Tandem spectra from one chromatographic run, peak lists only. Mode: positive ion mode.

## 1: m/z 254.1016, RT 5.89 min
{"mz_array": [88.0458, 136.0595, 141.0842, 162.9914, 172.0993, 173.1012, 193.1209, 194.0725, 195.0792, 210.2214, 212.0124, 212.1485, 230.9724, 254.1024], "intensity_array": [351, 280, 226, 327, 999, 244, 220, 244, 238, 232, 226, 232, 250, 595]}

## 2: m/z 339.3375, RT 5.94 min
{"mz_array": [154.1271, 185.1669, 193.0709, 212.0903, 213.1978, 216.1224, 226.9524, 268.2137, 296.1764, 300.1691, 314.0104, 337.1163, 337.1806, 337.3244], "intensity_array": [758, 999, 672, 965, 947, 534, 758, 672, 947, 740, 827, 758, 861, 775]}

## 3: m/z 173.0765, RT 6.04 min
{"mz_array": [97.9902, 114.0904, 131.9280, 145.0885, 153.9761, 162.0656], "intensity_array": [861, 907, 907, 999, 415, 722]}

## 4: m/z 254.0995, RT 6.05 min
{"mz_array": [87.0427, 168.8603, 172.0061, 172.0981, 185.0040, 192.1184, 193.0068, 195.9624, 214.0137, 217.0493, 219.2046, 239.1488, 242.1314, 254.1011], "intensity_array": [464, 373, 424, 999, 515, 50, 394, 565, 424, 282, 404, 424, 394, 383]}

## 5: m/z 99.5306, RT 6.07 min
{"mz_array": [79.0151, 87.0040, 88.0208, 89.0203, 97.0069, 97.0258], "intensity_array": [532, 357, 999, 423, 445, 897]}

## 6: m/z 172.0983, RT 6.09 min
{"mz_array": [84.9595, 89.0672, 114.0931, 131.9374, 148.9774, 155.0391, 169.0727], "intensity_array": [599, 999, 899, 849, 549, 783, 899]}

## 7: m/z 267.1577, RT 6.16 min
{"mz_array": [107.0860, 154.0896, 155.0462, 176.9776, 186.1063, 187.1139, 194.0827, 195.8789, 203.1436, 209.1524, 221.1487, 223.1519, 248.2516, 251.2018], "intensity_array": [529, 493, 578, 999, 517, 469, 578, 481, 445, 638, 650, 493, 517, 542]}

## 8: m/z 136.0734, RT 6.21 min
{"mz_array": [135.0895, 136.0502, 136.0736, 136.1151], "intensity_array": [239, 158, 999, 225]}

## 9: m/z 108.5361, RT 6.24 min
{"mz_array": [89.0617, 94.9385], "intensity_array": [999, 72]}

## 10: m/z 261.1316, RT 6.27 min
{"mz_array": [125.0328, 130.0600, 144.0013, 156.0830, 157.0433, 171.1289, 175.1103, 178.9965, 187.1116, 192.1381, 203.8332, 241.9647, 251.0857, 259.1579], "intensity_array": [555, 530, 715, 641, 666, 518, 617, 777, 604, 580, 999, 654, 740, 888]}

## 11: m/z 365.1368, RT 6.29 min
{"mz_array": [87.0432, 137.1052, 194.0837, 195.2071, 264.9616, 273.0615, 304.9594, 324.9452, 327.1638, 331.2256, 345.2216, 350.3382, 363.1844, 365.1367], "intensity_array": [304, 337, 320, 260, 359, 260, 342, 265, 292, 281, 381, 497, 276, 999]}

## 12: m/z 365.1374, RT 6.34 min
{"mz_array": [133.0979, 142.9488, 164.9236, 172.0947, 211.2083, 247.0574, 249.1713, 251.0610, 252.8946, 270.2561, 302.8725, 331.2360, 363.2938, 365.1404], "intensity_array": [383, 298, 312, 446, 361, 319, 340, 383, 298, 418, 354, 425, 298, 999]}

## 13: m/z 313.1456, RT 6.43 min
{"mz_array": [86.0612, 91.0527, 107.9754, 125.0267, 149.0266, 150.0283, 150.1208, 180.0176, 190.0064, 210.1643, 246.8582, 270.0772, 311.2621, 311.3051], "intensity_array": [487, 999, 405, 330, 429, 446, 561, 479, 347, 330, 388, 438, 355, 611]}

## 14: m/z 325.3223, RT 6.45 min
{"mz_array": [84.0878, 125.0309, 128.1492, 205.0875, 206.7737, 240.2643, 266.2738, 272.0931, 285.2820, 302.0637, 302.9143, 323.1664, 323.2557, 325.3248], "intensity_array": [255, 348, 353, 217, 266, 244, 228, 288, 239, 315, 223, 310, 228, 999]}

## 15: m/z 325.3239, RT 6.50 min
{"mz_array": [121.0987, 143.1253, 163.0529, 186.2216, 191.1263, 205.0881, 224.8586, 227.1961, 233.0743, 265.2503, 267.1285, 285.2801, 299.2205, 325.3212], "intensity_array": [291, 474, 400, 320, 325, 257, 348, 228, 342, 354, 228, 331, 245, 999]}

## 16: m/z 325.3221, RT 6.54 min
{"mz_array": [130.0919, 132.0860, 167.8548, 175.0842, 179.0020, 181.0133, 205.1897, 212.0990, 275.1181, 282.3107, 295.2909, 308.3010, 321.1068, 325.3248], "intensity_array": [306, 133, 266, 260, 346, 146, 266, 280, 300, 53, 393, 559, 300, 999]}

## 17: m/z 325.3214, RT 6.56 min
{"mz_array": [116.0755, 143.1152, 194.9930, 209.0496, 226.1027, 243.0084, 254.9444, 263.2713, 285.2716, 307.2130, 309.2969, 323.2446, 323.3161, 325.3245], "intensity_array": [211, 137, 240, 220, 203, 195, 145, 66, 137, 129, 100, 195, 153, 999]}

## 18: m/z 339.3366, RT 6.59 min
{"mz_array": [97.1009, 99.1155, 112.1190, 143.9940, 153.0576, 178.9726, 185.0153, 227.1260, 254.0686, 279.0230, 296.3439, 298.1091, 337.1270, 339.3400], "intensity_array": [200, 109, 144, 130, 156, 103, 136, 153, 195, 130, 159, 136, 106, 999]}

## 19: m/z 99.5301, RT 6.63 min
{"mz_array": [78.9943, 79.0154, 88.0172, 97.0274, 98.0077], "intensity_array": [531, 734, 468, 999, 708]}

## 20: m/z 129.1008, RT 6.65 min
{"mz_array": [127.1217, 129.1034], "intensity_array": [160, 999]}

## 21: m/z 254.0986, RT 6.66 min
{"mz_array": [81.0789, 108.9683, 152.9781, 157.0276, 172.0970, 174.1033, 181.1032, 185.0847, 186.1194, 213.1096, 214.1004, 237.9936, 239.1501, 254.0974], "intensity_array": [124, 372, 489, 248, 999, 331, 400, 407, 193, 186, 523, 200, 262, 758]}

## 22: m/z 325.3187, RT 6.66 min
{"mz_array": [129.0501, 133.0833, 186.2143, 201.1051, 213.0805, 223.1275, 225.0233, 265.2515, 267.2720, 269.2029, 304.1833, 309.2215, 323.2104, 325.3234], "intensity_array": [299, 263, 257, 335, 359, 281, 293, 227, 574, 269, 335, 299, 383, 999]}

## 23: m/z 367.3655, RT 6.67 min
{"mz_array": [102.9720, 172.0970, 210.2113, 224.2069, 245.1377, 254.0991, 255.1079, 288.1177, 303.1855, 329.1999, 348.2917, 351.3372, 365.1469, 367.3671], "intensity_array": [428, 681, 344, 337, 292, 318, 305, 350, 324, 383, 448, 376, 396, 999]}

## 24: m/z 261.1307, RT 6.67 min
{"mz_array": [125.0300, 160.0340, 175.1542, 186.1085, 202.1101, 203.0808, 228.1027, 239.1083, 261.1325], "intensity_array": [411, 372, 392, 307, 340, 333, 392, 379, 999]}

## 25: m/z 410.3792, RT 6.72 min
{"mz_array": [97.1034, 123.1113, 211.9989, 222.2192, 254.2065, 310.8528, 323.2676, 333.3178, 338.3568, 350.3365, 365.1358, 377.3091, 408.8570, 410.3793], "intensity_array": [504, 541, 431, 458, 834, 651, 477, 605, 669, 477, 495, 422, 431, 999]}

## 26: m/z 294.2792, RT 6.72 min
{"mz_array": [115.0885, 129.0560, 131.0877, 169.0918, 181.0062, 182.1904, 206.2002, 215.9921, 224.0873, 249.2446, 251.1126, 252.1691, 271.9334, 294.2787], "intensity_array": [666, 523, 571, 824, 666, 571, 666, 539, 602, 539, 936, 999, 729, 523]}

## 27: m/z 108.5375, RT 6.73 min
{"mz_array": [79.5121, 86.5028, 97.9911, 98.5154], "intensity_array": [779, 660, 999, 847]}

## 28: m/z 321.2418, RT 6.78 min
{"mz_array": [104.0386, 120.9844, 129.1027, 142.9415, 172.1422, 173.9940, 191.1391, 216.9707, 221.2350, 249.1082, 252.1013, 275.1213, 319.1608, 321.2381], "intensity_array": [315, 285, 250, 208, 208, 220, 196, 202, 232, 262, 262, 291, 416, 999]}

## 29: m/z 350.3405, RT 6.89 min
{"mz_array": [107.9686, 123.1170, 134.0743, 192.9684, 225.1585, 260.0226, 264.1489, 271.2434, 281.0722, 303.3737, 310.3425, 325.8837, 334.2381, 350.3396], "intensity_array": [343, 351, 420, 359, 328, 305, 359, 427, 397, 694, 473, 412, 313, 999]}

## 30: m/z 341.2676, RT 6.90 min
{"mz_array": [83.0207, 136.0011, 140.0419, 192.0939, 208.0988, 279.1423, 280.1064, 283.8557, 288.1425, 301.1408, 322.3083, 324.0988, 325.3240, 327.1986], "intensity_array": [967, 741, 999, 806, 677, 725, 757, 677, 677, 999, 774, 757, 967, 677]}

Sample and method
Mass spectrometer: maXis
Run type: blank
Method: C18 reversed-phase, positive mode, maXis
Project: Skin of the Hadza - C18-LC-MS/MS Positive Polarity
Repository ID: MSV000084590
